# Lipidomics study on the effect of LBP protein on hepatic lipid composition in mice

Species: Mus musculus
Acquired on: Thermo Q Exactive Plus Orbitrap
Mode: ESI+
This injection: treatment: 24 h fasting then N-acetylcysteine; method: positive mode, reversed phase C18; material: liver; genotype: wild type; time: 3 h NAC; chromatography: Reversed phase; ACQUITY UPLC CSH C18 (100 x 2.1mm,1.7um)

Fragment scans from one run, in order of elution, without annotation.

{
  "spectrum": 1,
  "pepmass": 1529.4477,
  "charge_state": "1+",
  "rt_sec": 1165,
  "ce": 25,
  "mz": [81.070, 93.070, 95.086, 107.086, 109.101, 119.085, 121.101, 123.117, 135.117, 137.132, 147.117, 149.132, 161.132, 163.148],
  "ab": [9999, 2566, 9032, 3274, 6850, 2231, 5175, 4040, 3281, 1767, 1903, 4890, 2138, 2939]
}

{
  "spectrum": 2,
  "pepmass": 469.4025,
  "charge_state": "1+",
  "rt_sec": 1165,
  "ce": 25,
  "mz": [88.113, 89.060, 102.128, 133.086, 168.039, 168.057, 206.240, 227.228, 227.251, 284.177, 301.217, 429.865],
  "ab": [432, 466, 9999, 285, 240, 202, 226, 352, 313, 314, 338, 259]
}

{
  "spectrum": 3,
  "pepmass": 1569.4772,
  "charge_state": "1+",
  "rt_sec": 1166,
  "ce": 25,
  "mz": [81.070, 93.070, 95.086, 107.086, 109.101, 119.086, 121.101, 123.117, 135.117, 137.132, 147.117, 149.132, 161.132, 163.148],
  "ab": [9999, 2507, 8027, 3740, 6474, 1909, 4785, 3830, 3667, 1781, 1904, 4685, 2136, 2668]
}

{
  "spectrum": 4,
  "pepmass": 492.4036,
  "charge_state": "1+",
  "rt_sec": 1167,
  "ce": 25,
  "mz": [88.112, 102.128, 233.894, 301.235],
  "ab": [991, 9999, 586, 1260]
}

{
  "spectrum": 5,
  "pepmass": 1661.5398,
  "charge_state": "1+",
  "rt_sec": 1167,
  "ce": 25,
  "mz": [81.070, 93.070, 95.086, 107.086, 109.101, 119.086, 121.101, 123.117, 135.117, 147.117, 149.132, 161.132, 163.148, 189.163],
  "ab": [9999, 2517, 7646, 3369, 6454, 2049, 4851, 3637, 3442, 1824, 4465, 2145, 2602, 1827]
}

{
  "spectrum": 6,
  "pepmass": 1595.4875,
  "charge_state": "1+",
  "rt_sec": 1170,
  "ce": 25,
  "mz": [81.070, 93.070, 95.086, 105.070, 107.086, 109.101, 119.085, 121.101, 123.117, 133.101, 135.116, 149.132, 161.132, 163.148],
  "ab": [9999, 2502, 8012, 1859, 3874, 7245, 2016, 4763, 4233, 1899, 4069, 5463, 1947, 3242]
}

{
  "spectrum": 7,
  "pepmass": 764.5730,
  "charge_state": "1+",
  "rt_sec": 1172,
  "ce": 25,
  "mz": [102.128, 623.503],
  "ab": [9999, 1074]
}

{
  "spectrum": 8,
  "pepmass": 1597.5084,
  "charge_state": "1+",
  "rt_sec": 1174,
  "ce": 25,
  "mz": [81.070, 93.070, 95.086, 107.086, 109.101, 119.086, 121.101, 123.117, 135.117, 137.132, 147.116, 149.132, 161.132, 163.148],
  "ab": [9999, 2413, 8490, 2685, 6376, 1870, 4348, 4421, 3376, 2079, 1800, 4138, 1875, 2585]
}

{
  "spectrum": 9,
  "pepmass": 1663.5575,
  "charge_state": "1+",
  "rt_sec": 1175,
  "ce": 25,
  "mz": [79.055, 81.070, 93.070, 95.086, 107.086, 109.101, 119.086, 121.101, 123.117, 135.116, 137.132, 149.132, 161.132, 163.148],
  "ab": [1809, 9999, 2356, 7597, 3613, 6181, 1704, 5224, 3806, 3315, 1755, 4514, 1922, 2478]
}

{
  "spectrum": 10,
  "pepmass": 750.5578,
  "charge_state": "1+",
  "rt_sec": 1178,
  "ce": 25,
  "mz": [88.112, 301.228],
  "ab": [9999, 276]
}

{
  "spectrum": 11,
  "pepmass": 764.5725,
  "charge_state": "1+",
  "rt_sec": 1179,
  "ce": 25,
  "mz": [102.128, 623.501],
  "ab": [9999, 950]
}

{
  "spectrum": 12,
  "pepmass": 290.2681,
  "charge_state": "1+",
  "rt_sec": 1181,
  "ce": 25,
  "mz": [89.065, 122.081, 242.247, 271.893, 290.267],
  "ab": [173, 392, 1240, 193, 9999]
}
